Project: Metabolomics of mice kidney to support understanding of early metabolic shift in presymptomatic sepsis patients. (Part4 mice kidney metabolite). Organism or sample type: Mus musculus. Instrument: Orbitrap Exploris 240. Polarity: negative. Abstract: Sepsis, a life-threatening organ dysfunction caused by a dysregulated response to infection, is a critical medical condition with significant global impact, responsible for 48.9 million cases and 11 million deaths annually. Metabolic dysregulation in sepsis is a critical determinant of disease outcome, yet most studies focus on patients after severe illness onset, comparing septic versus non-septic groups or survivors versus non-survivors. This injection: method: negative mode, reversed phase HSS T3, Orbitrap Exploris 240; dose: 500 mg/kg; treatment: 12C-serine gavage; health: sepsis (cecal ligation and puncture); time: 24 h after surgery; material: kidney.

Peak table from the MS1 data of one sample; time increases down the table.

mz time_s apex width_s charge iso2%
645.363 436 1.1e5 3 - -
935.489 436 1.0e5 3 - -
635.334 436 1.0e5 3 - -
713.350 436 9.5e4 3 - -
309.963 436 3.6e5 3 1 7
372.214 436 2.2e5 3 1 -
299.935 436 1.2e5 3 - -
759.404 437 2.4e5 3 - -
471.283 437 2.2e5 3 - -
125.097 437 1.9e5 3 - -
749.376 437 1.6e5 3 - -
209.080 437 1.1e5 3 - -
526.361 437 9.0e4 3 - -
572.367 437 8.3e4 4 1 -
241.039 438 2.9e5 3 - -
339.956 438 1.7e5 3 1 -
224.027 438 1.1e5 3 - -
571.297 438 1.0e5 3 - -
270.020 438 9.7e4 3 - -
504.283 438 8.6e4 3 - -
503.309 438 8.4e4 3 - -
457.303 438 8.2e4 4 - -
225.025 438 7.8e4 3 - -
186.114 438 4.3e5 3 - -
696.394 439 1.4e5 3 - -
503.251 440 3.8e5 3 1 -
487.314 440 2.4e5 3 1 -
555.302 440 2.2e5 3 1 -
441.308 440 1.8e5 3 1 -
477.286 440 1.8e5 3 - -
686.392 440 1.3e5 3 - -
348.051 440 1.1e5 3 - -
504.304 440 1.1e5 3 - -
402.261 440 5.8e5 3 1 -
356.255 440 5.2e5 3 1 -
392.232 440 2.6e5 3 1 34
470.249 440 1.6e5 3 - -
734.410 441 2.4e5 3 - -
717.394 441 1.3e5 3 - -
332.183 442 1.0e5 3 - -
303.145 442 7.8e4 3 - -
656.295 442 3.0e5 3 - -
542.302 442 2.9e5 3 - -
605.298 442 2.4e5 3 - -
214.145 442 2.1e5 3 - -
578.279 442 2.1e5 3 - -
588.308 442 1.4e5 3 - -
834.441 442 8.3e4 3 - -
580.276 442 8.2e4 3 - -
298.214 443 6.1e5 3 - -
334.190 443 4.7e5 3 1 33
253.192 443 3.8e5 3 - -
236.096 443 3.1e5 3 - -
199.098 443 1.3e5 6 - -
371.255 443 8.8e4 3 - -
255.062 444 9.6e4 3 - -
757.381 444 5.0e5 3 1 17
69.493 444 4.9e5 3 - -
74.605 444 3.4e5 3 - -
73.491 444 2.2e5 3 - -
241.039 444 2.0e5 3 - -
385.961 444 2.0e5 3 - -
76.493 444 1.9e5 3 - -
69.605 444 1.5e5 2 - -
771.359 444 1.3e5 3 1 -
224.027 444 1.0e5 3 - -
146.961 444 9.4e4 72 - -
225.025 444 8.8e4 3 - -
241.073 444 8.3e4 3 - -
89.024 445 5.0e5 12 - -
287.198 445 3.3e5 3 1 -
185.082 445 1.5e5 3 - -
554.393 445 4.8e5 3 1 -
309.101 445 4.7e5 3 1 -
415.197 445 8.1e4 4 - -
299.026 448 2.7e5 3 - -
416.277 448 9.6e4 5 1 -
856.497 448 9.1e4 3 1 -
455.324 449 4.7e5 3 1 -
491.301 449 4.6e5 3 1 34
518.320 449 3.4e5 3 1 -
386.230 449 2.3e5 3 - -
500.223 449 1.4e5 3 - -
514.307 449 1.3e5 3 - -
720.382 449 1.2e5 3 2 -
432.235 449 9.6e4 3 - -
165.979 449 1.9e5 3 - -
159.103 449 1.3e5 3 - -
601.339 450 3.1e5 3 1 -
647.345 450 2.3e5 3 1 -
637.316 450 2.1e5 3 - -
664.335 450 1.6e5 3 - -
715.332 450 1.5e5 3 - -
639.313 450 8.6e4 3 - -
213.113 451 2.0e5 3 - -
255.160 451 1.5e5 5 - -
225.150 451 3.8e5 3 1 -
435.958 451 9.3e4 3 - -
271.155 452 4.8e5 3 1 -
655.368 452 8.2e4 3 1 -
518.179 453 2.2e5 3 1 -
185.118 453 1.1e5 3 - -
440.163 453 9.7e4 3 - -
467.182 453 9.1e4 3 - -
916.519 453 5.0e5 3 1 -
870.513 453 4.3e5 3 1 -
228.161 453 3.3e5 3 - -
906.490 453 2.1e5 3 1 48
933.509 453 1.4e5 3 1 -
188.952 453 1.1e5 3 - -
515.345 453 9.7e4 3 - -
250.976 455 2.0e5 3 - -
257.176 455 1.9e5 3 - -
134.987 455 1.4e5 3 - -
417.213 455 9.8e4 4 1 -
345.155 456 1.1e5 3 - -
287.150 456 8.1e4 3 - -
200.129 456 1.6e5 3 - -
309.101 457 5.0e5 3 1 -
604.385 459 5.5e5 3 1 36
631.404 459 4.8e5 3 1 -
627.391 459 3.2e5 3 1 -
700.360 459 9.1e4 3 - -
221.082 459 9.1e4 3 - -
283.155 459 8.3e4 3 - -
227.129 460 1.2e5 3 - -
215.129 461 5.2e5 3 1 -
299.198 461 4.5e5 3 1 -
431.229 461 2.6e5 4 1 -
329.085 462 1.2e5 3 - -
199.134 463 1.8e5 3 - -
387.099 463 1.6e5 3 - -
371.104 463 1.2e5 3 - -
173.118 463 1.1e5 4 - -
298.047 464 2.5e5 3 - -
281.027 464 1.6e5 3 - -
299.044 464 1.5e5 3 - -
315.058 464 1.5e5 3 - -
223.028 464 1.0e5 3 - -
405.942 464 9.4e4 3 - -
253.145 467 1.5e5 3 - -
459.980 467 1.5e5 3 - -
193.087 468 9.0e4 3 - -
381.987 469 3.5e5 3 - -
451.969 469 2.1e5 3 - -
321.982 469 2.0e5 3 1 -
365.922 469 1.5e5 3 - -
371.958 469 1.4e5 3 - -
370.003 469 1.3e5 3 - -
355.029 469 1.0e5 3 - -
427.989 469 1.0e5 3 - -
400.973 469 8.0e4 3 - -
396.960 470 4.3e5 3 1 -
363.925 470 1.6e5 3 - -
384.161 471 2.9e5 68 1 -
229.144 471 1.1e5 4 - -
316.948 473 1.1e5 79 - -
197.963 473 1.1e5 128 - -
223.902 473 7.9e4 5 - -
326.903 474 3.3e5 85 - -
315.181 474 9.9e4 3 - -
462.878 474 9.5e4 80 - -
488.238 475 5.0e5 3 1 -
420.250 475 1.9e5 3 - -
437.241 475 9.3e4 3 - -
428.070 478 2.1e5 3 - -
407.169 478 1.3e5 3 - -
223.134 478 9.1e4 3 - -
239.067 478 8.6e4 4 - -
438.098 479 2.0e5 3 - -
418.041 479 8.5e4 3 - -
435.206 479 9.9e4 3 - -
396.891 481 1.0e5 75 - -
157.900 481 4.0e5 53 1 -
115.921 481 3.9e5 63 - -
116.929 481 3.2e5 62 - -
239.129 481 2.8e5 3 - -
312.836 481 1.3e5 5 - -
397.138 481 9.9e4 17 - -
195.139 481 9.2e4 3 - -
142.929 481 9.1e4 33 - -
331.249 482 2.7e5 3 1 -
473.996 482 1.4e5 7 1 -
429.988 483 2.2e5 3 - -
419.959 483 1.5e5 3 - -
656.715 483 8.6e4 55 - -
194.082 483 8.4e4 3 - -
338.859 483 2.3e5 86 - -
243.160 483 1.6e5 3 - -
472.834 484 3.2e5 80 - -
223.902 484 8.9e4 10 - -
404.846 485 8.8e4 85 - -
660.168 485 2.2e5 3 1 -
601.323 486 1.1e5 3 - -
390.044 487 2.8e5 3 - -
380.015 487 2.5e5 3 - -
344.038 487 1.5e5 3 - -
334.010 487 1.3e5 3 - -
328.904 487 9.1e4 80 - -
382.012 487 9.0e4 3 - -
219.952 487 8.3e4 26 - -
346.054 487 1.5e5 4 - -
227.165 487 1.3e5 3 - -
336.026 487 1.3e5 4 - -
411.305 489 1.8e5 3 - -
457.311 489 1.1e5 3 - -
172.868 491 8.0e4 60 - -
476.776 492 1.1e5 91 - -
223.901 492 9.6e4 5 - -
488.828 492 8.4e4 70 1 -
474.834 492 1.2e5 77 - -
349.836 492 8.1e4 24 - -
129.976 494 1.0e5 77 - -
194.082 494 2.9e5 3 - -
378.918 495 1.2e5 64 - -
340.854 495 9.2e4 75 - -
470.979 497 2.5e5 3 1 -
456.006 497 1.8e5 3 1 -
525.989 497 1.5e5 3 - -
223.901 497 1.1e5 7 - -
444.022 497 8.8e4 3 - -
620.764 497 8.2e4 69 - -
209.923 497 8.0e4 11 - -
437.943 497 7.8e4 3 - -
456.861 498 1.3e5 61 - -
219.951 498 9.1e4 14 - -
226.966 498 8.4e4 81 - -
394.890 498 4.0e5 79 - -
540.821 498 1.6e5 80 - -
271.929 499 8.2e4 44 - -
223.901 501 9.3e4 8 - -
85.947 502 5.7e5 68 - -
142.914 502 4.5e5 58 - -
101.941 502 4.1e5 68 1 -
186.904 502 2.5e5 59 - -
241.914 502 1.7e5 52 - -
183.856 502 1.7e5 59 - -
201.867 502 1.1e5 8 - -
225.799 502 8.0e4 20 - -
214.867 502 1.5e5 45 - -
521.774 502 1.0e5 61 - -
533.774 503 8.2e4 67 - -
482.790 504 7.9e4 42 - -
180.900 505 3.0e5 71 - -
343.260 505 2.8e5 3 - -
618.763 505 1.2e5 71 - -
229.874 505 8.3e4 36 - -
328.213 506 1.7e5 3 - -
125.899 506 7.9e4 45 - -
253.919 506 1.4e5 61 - -
286.051 506 1.3e5 3 - -
388.874 506 1.2e5 59 - -
234.924 507 4.3e5 56 - -
258.916 507 2.7e5 86 - -
242.944 507 2.1e5 71 - -
123.878 507 1.0e5 51 - -
222.950 507 8.4e4 56 - -
226.892 508 1.6e5 46 - -
542.822 508 8.1e4 82 - -
303.913 508 1.7e5 56 - -
299.234 508 7.9e4 3 - -
239.067 509 3.6e5 4 1 -
161.850 509 1.3e5 43 - -
169.925 510 2.2e5 55 - -
163.847 510 1.5e5 43 - -
226.900 510 7.8e4 49 - -
333.135 510 2.0e5 3 - -
121.905 510 1.3e5 62 - -
350.125 510 1.3e5 3 - -
401.123 510 7.9e4 3 - -
233.930 511 1.6e5 68 - -
230.843 511 1.4e5 40 - -
517.968 512 8.8e4 3 - -
243.890 512 1.8e5 55 - -
150.877 512 1.6e5 46 - -
91.912 512 1.4e5 55 - -
158.908 513 2.1e5 55 - -
223.901 513 1.2e5 18 - -
122.894 513 1.0e5 55 - -
193.877 513 9.9e4 45 - -
494.790 513 8.0e4 49 - -
365.140 514 1.7e5 8 - -
213.915 514 3.7e5 57 - -
203.906 514 1.4e5 62 - -
205.840 515 3.1e5 49 - -
219.951 515 1.1e5 14 - -
259.872 516 8.1e4 14 - -
238.875 516 3.3e5 49 - -
162.839 516 1.1e5 56 - -
248.887 516 8.5e4 62 - -
148.879 517 3.9e5 51 - -
192.993 517 2.7e5 56 - -
248.904 517 2.7e5 55 - -
170.871 517 1.1e5 61 - -
149.887 517 8.6e4 26 - -
201.889 517 3.9e5 57 - -
180.906 517 8.6e4 39 - -
224.896 518 4.8e5 54 - -
129.867 518 1.5e5 46 - -
240.872 518 1.2e5 50 - -
185.845 518 9.6e4 39 - -
247.902 518 8.7e4 41 - -
207.837 519 3.3e5 49 - -
180.973 519 3.2e5 71 - -
279.905 519 2.1e5 49 - -
159.897 519 1.4e5 54 - -
209.834 519 1.1e5 49 - -
289.934 519 2.5e5 57 - -
307.856 519 1.7e5 66 - -
326.830 519 1.4e5 71 - -
114.918 519 1.0e5 45 - -
524.849 519 9.1e4 63 - -
123.902 520 1.9e5 57 - -
133.907 521 1.5e5 55 - -
236.929 521 1.2e5 58 - -
219.951 521 8.2e4 9 - -
119.908 521 4.6e5 59 - -
200.859 521 3.3e5 9 - -
313.239 521 2.3e5 3 1 -
212.911 521 2.2e5 57 - -
252.916 521 2.0e5 57 - -
163.897 521 1.9e5 61 - -
228.846 521 1.9e5 43 - -
458.161 521 1.2e5 3 - -
191.860 521 9.2e4 34 - -
792.690 521 9.0e4 61 - -
197.924 521 8.6e4 10 - -
127.942 521 8.4e4 69 - -
242.887 521 8.4e4 49 - -
131.952 521 8.3e4 59 - -
199.851 521 8.1e4 37 - -
184.856 521 8.0e4 43 - -
143.936 522 1.6e5 62 - -
216.864 523 1.0e5 43 - -
203.886 523 2.4e5 51 - -
219.863 523 1.4e5 50 - -
238.937 523 1.4e5 56 - -
293.885 523 1.1e5 47 - -
310.931 523 1.1e5 72 - -
213.873 523 9.4e4 43 - -
443.831 525 1.1e5 70 - -
182.897 525 1.0e5 72 - -
608.809 525 9.9e4 13 - -
371.901 525 9.5e4 69 - -
223.902 525 8.4e4 3 - -
367.906 526 8.5e4 5 - -
388.155 527 1.6e5 4 - -
547.204 527 3.6e5 6 - -
725.148 527 2.0e5 5 3 -
390.907 527 1.2e5 9 - -
559.176 528 2.8e5 5 1 -
579.219 528 2.7e5 5 1 -
403.953 528 2.2e5 6 1 -
118.993 528 2.1e5 8 - -
134.865 528 1.8e5 7 - -
188.942 528 1.6e5 8 - -
647.206 528 1.2e5 5 - -
703.167 528 1.2e5 4 - -
509.236 528 1.1e5 3 - -
313.164 528 1.1e5 4 - -
300.920 528 1.0e5 8 - -
217.953 528 1.0e5 5 - -
552.234 529 5.8e5 4 1 30
923.543 529 5.2e5 3 1 44
91.514 529 4.9e5 3 - -
410.299 529 4.1e5 4 - -
541.263 529 4.0e5 5 1 -
494.228 529 3.5e5 4 1 -
456.304 529 3.3e5 4 - -
913.586 529 3.3e5 4 1 -
421.227 529 3.1e5 5 1 -
496.284 529 2.9e5 3 - -
530.205 529 2.9e5 4 1 45
657.161 529 2.8e5 5 1 48
737.497 529 2.6e5 3 - -
523.289 529 2.5e5 3 1 -
132.868 529 2.4e5 5 - -
91.626 529 2.4e5 3 - -
709.466 529 2.0e5 3 - -
527.275 529 2.0e5 5 - -
598.240 529 1.9e5 4 - -
906.543 529 1.9e5 3 - -
265.148 529 1.8e5 4 - -
822.612 529 1.7e5 3 - -
110.976 529 1.6e5 4 - -
677.461 529 1.5e5 3 - -
203.087 529 1.4e5 4 - -
948.481 529 1.2e5 3 - -
157.931 529 1.2e5 8 - -
131.944 529 1.1e5 5 - -
669.161 529 1.1e5 3 - -
950.481 529 1.0e5 3 - -
945.522 529 9.6e4 3 - -
102.828 529 9.3e4 3 - -
557.198 529 9.0e4 3 - -
935.512 529 8.9e4 3 1 -
229.937 529 8.8e4 7 - -
326.188 529 8.6e4 6 - -
392.906 529 8.5e4 7 - -
687.193 529 8.1e4 5 - -
